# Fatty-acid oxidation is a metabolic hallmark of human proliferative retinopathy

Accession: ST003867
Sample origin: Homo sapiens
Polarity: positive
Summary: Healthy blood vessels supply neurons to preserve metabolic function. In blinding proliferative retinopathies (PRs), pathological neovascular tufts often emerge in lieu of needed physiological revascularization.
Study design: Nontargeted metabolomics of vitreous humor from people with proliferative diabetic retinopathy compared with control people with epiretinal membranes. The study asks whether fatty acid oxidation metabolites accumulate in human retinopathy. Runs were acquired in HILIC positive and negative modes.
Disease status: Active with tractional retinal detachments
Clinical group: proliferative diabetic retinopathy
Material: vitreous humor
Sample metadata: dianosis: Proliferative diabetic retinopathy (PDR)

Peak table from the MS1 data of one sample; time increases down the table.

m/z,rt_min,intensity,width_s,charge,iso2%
83.085,2.06,2.6e5,5,-,-
309.170,2.06,2.5e5,5,-,-
233.153,2.06,2.5e5,4,-,-
95.049,2.06,2.4e5,6,-,-
203.179,2.06,2.4e5,3,-,-
370.331,2.06,2.4e5,2,-,-
350.305,2.06,2.3e5,5,-,-
301.118,2.06,2.3e5,4,-,-
223.096,2.06,2.3e5,6,-,-
263.164,2.06,2.2e5,5,-,-
308.295,2.06,2.1e5,2,-,-
325.165,2.06,2.1e5,5,-,-
71.049,2.06,2.1e5,4,-,-
189.127,2.06,2.0e5,3,-,-
157.122,2.06,2.0e5,6,-,-
145.101,2.06,2.0e5,4,-,-
249.112,2.06,1.9e5,5,-,-
259.118,2.06,1.8e5,8,-,-
217.122,2.06,1.8e5,8,-,-
182.154,2.06,1.7e5,2,-,-
217.159,2.06,1.7e5,5,-,-
277.144,2.06,1.7e5,3,-,-
357.238,2.06,1.7e5,2,-,-
300.290,2.06,2.1e6,3,1,-
110.060,2.06,2.0e6,3,-,-
212.164,2.06,1.8e6,3,-,-
242.211,2.06,1.7e6,3,1,-
526.431,2.06,1.6e6,2,1,-
482.405,2.06,1.4e6,3,1,-
200.164,2.06,1.4e6,3,-,-
254.211,2.06,1.4e6,3,-,-
198.149,2.06,1.4e6,3,-,-
348.056,2.06,1.3e6,2,-,-
424.363,2.06,1.2e6,3,1,45
247.108,2.06,1.1e6,2,-,-
192.050,2.06,1.1e6,4,-,-
363.216,2.06,1.1e6,3,-,-
185.031,2.06,1.0e6,3,-,-
174.040,2.06,1.0e6,5,-,-
570.458,2.06,9.9e5,3,-,-
468.390,2.06,9.7e5,2,-,-
214.180,2.06,9.4e5,3,-,-
540.447,2.06,9.0e5,2,1,-
181.026,2.06,9.0e5,3,-,-
496.421,2.06,8.9e5,3,1,-
361.176,2.06,7.9e5,3,-,-
135.117,2.06,7.8e5,4,-,-
81.070,2.06,7.2e5,4,-,-
584.473,2.06,6.8e5,3,-,-
99.080,2.06,6.6e5,10,-,-
466.410,2.06,6.2e5,3,-,-
512.416,2.06,5.9e5,2,-,-
147.117,2.06,5.5e5,4,-,-
179.064,2.06,5.2e5,4,-,-
614.484,2.06,5.2e5,3,-,-
469.197,2.06,5.1e5,2,-,-
253.162,2.06,5.0e5,3,-,-
223.115,2.06,4.9e5,2,-,-
129.091,2.06,4.7e5,4,-,-
345.181,2.06,4.6e5,4,-,-
229.180,2.06,4.5e5,2,-,-
230.175,2.06,4.3e5,2,-,-
149.133,2.06,4.3e5,4,-,-
256.154,2.06,4.3e5,2,-,-
240.196,2.06,4.2e5,2,-,-
210.185,2.06,4.2e5,3,-,-
73.065,2.06,4.1e5,14,-,-
177.091,2.06,4.0e5,3,-,-
165.127,2.06,4.0e5,4,-,-
299.149,2.06,3.9e5,19,-,-
227.164,2.06,3.9e5,3,-,-
242.175,2.06,3.9e5,3,-,-
257.138,2.06,3.9e5,4,-,-
76.039,2.06,3.8e5,4,-,-
510.436,2.06,3.8e5,2,-,-
628.499,2.06,3.7e5,3,-,-
370.295,2.06,3.7e5,2,-,-
268.227,2.06,3.7e5,2,-,-
233.190,2.06,3.6e5,3,-,-
218.154,2.06,3.6e5,2,-,-
227.212,2.06,3.6e5,2,-,-
153.068,2.06,3.5e5,3,-,-
152.284,2.06,3.4e5,3,-,-
180.175,2.06,3.3e5,2,-,-
137.060,2.06,3.3e5,5,-,-
451.186,2.06,3.3e5,3,-,-
219.138,2.06,3.3e5,3,-,-
83.049,2.06,3.2e5,4,-,-
201.033,2.06,3.1e5,3,-,-
258.206,2.06,3.1e5,3,-,-
487.208,2.06,3.1e5,2,-,-
197.154,2.06,3.1e5,4,-,-
316.285,2.06,2.9e5,2,-,-
281.247,2.06,2.8e5,2,-,-
267.123,2.06,2.7e5,5,-,-
239.200,2.06,2.7e5,2,-,-
221.190,2.06,2.6e5,2,-,-
85.028,2.06,2.6e5,4,-,-
129.066,2.06,2.5e5,2,-,-
182.081,2.06,2.5e5,3,-,-
216.159,2.06,2.3e5,2,-,-
205.086,2.06,2.2e5,7,-,-
142.025,2.06,2.1e5,3,-,-
108.044,2.06,2.0e5,3,-,-
151.858,2.06,2.0e5,2,-,-
189.091,2.06,1.4e5,4,-,-
550.628,2.07,3.5e5,5,-,-
184.133,2.07,2.7e5,4,-,-
207.059,2.08,6.6e5,6,-,-
239.149,2.08,5.0e5,14,-,-
165.076,2.08,4.4e5,6,-,-
329.186,2.08,4.2e5,4,-,-
186.076,2.08,1.9e5,2,-,-
658.510,2.08,1.7e5,5,-,-
288.038,2.08,1.5e5,3,-,-
600.468,2.08,1.5e5,3,-,-
672.525,2.08,1.4e5,2,-,-
214.084,2.09,2.0e5,2,-,-
72.081,2.09,1.8e5,6,-,-
139.050,2.09,1.7e5,12,-,-
141.000,2.10,1.6e6,7,1,-
210.061,2.10,4.4e5,5,-,-
214.084,2.10,2.3e5,4,-,-
188.055,2.10,1.6e5,6,-,-
141.041,2.11,6.5e5,6,-,-
206.066,2.11,3.6e5,7,-,-
262.180,2.11,2.7e5,6,1,-
80.948,2.11,2.6e5,6,-,-
130.159,2.11,2.1e5,7,-,-
229.082,2.11,1.7e5,5,-,-
371.101,2.11,1.5e5,6,-,-
232.027,2.12,1.7e6,2,1,-
230.140,2.12,3.9e5,9,1,-
214.095,2.12,2.1e5,4,-,-
188.067,2.13,1.2e6,8,1,-
231.072,2.13,7.9e5,11,1,-
184.046,2.13,3.4e5,6,-,-
283.175,2.13,2.5e5,14,-,-
144.102,2.13,1.7e5,7,-,-
207.159,2.14,4.3e5,11,-,-
189.066,2.14,3.8e5,8,-,-
340.047,2.14,2.4e5,8,-,-
446.054,2.14,1.8e5,6,-,-
336.053,2.14,1.7e5,7,-,-
444.057,2.14,1.5e5,6,-,-
179.040,2.14,1.4e5,6,-,-
213.077,2.14,1.4e5,14,-,-
338.050,2.15,3.3e5,6,-,-
153.058,2.15,1.7e5,22,-,-
307.096,2.19,1.6e5,12,1,-
171.149,2.22,1.9e6,54,-,-
369.352,2.27,1.4e6,15,1,4
422.100,2.28,2.3e5,7,1,-
366.067,2.31,2.7e5,4,1,-
384.077,2.32,2.6e5,4,-,-
264.144,2.32,2.5e5,9,-,-
232.027,2.33,1.8e5,2,-,-
196.060,2.36,2.0e5,7,-,-
110.071,2.39,2.7e5,5,-,-
122.071,2.39,1.5e5,7,-,-
120.044,2.41,1.1e6,6,1,-
158.154,2.41,1.1e6,6,1,-
338.342,2.41,8.9e5,5,1,-
195.076,2.41,6.4e5,6,1,-
74.060,2.41,4.8e5,17,-,-
258.206,2.41,3.9e5,6,1,-
81.045,2.41,2.7e5,4,-,-
113.071,2.41,2.4e5,6,-,-
140.082,2.41,1.5e5,3,-,-
125.084,2.41,1.5e5,3,-,-
85.076,2.42,5.6e5,5,-,-
251.049,2.43,1.9e5,4,-,-
111.020,2.43,1.8e5,7,-,-
313.085,2.43,1.8e5,29,-,-
137.060,2.43,1.6e5,12,-,-
298.274,2.44,1.5e6,3,-,-
183.078,2.44,5.9e5,3,-,-
380.337,2.44,5.8e5,3,1,-
363.310,2.44,5.6e5,3,1,-
336.326,2.44,5.6e5,3,1,-
111.080,2.44,4.1e5,5,-,-
172.169,2.44,3.7e5,3,-,-
200.201,2.44,3.7e5,2,-,-
394.353,2.44,3.0e5,3,-,-
139.075,2.44,2.9e5,16,-,-
377.326,2.44,2.7e5,2,-,-
97.101,2.44,2.6e5,3,-,-
135.117,2.44,2.4e5,10,-,-
352.321,2.44,2.2e5,3,-,-
408.368,2.44,2.2e5,3,-,-
83.085,2.44,2.0e5,3,-,-
239.200,2.44,2.0e5,3,-,-
155.047,2.44,1.8e5,3,-,-
391.342,2.44,1.8e5,2,-,-
343.259,2.44,1.7e5,2,-,-
397.310,2.44,1.7e5,2,-,-
458.348,2.44,1.7e5,2,-,-
241.107,2.44,1.7e5,19,-,-
165.164,2.44,1.6e5,2,-,-
191.143,2.44,1.4e5,6,-,-
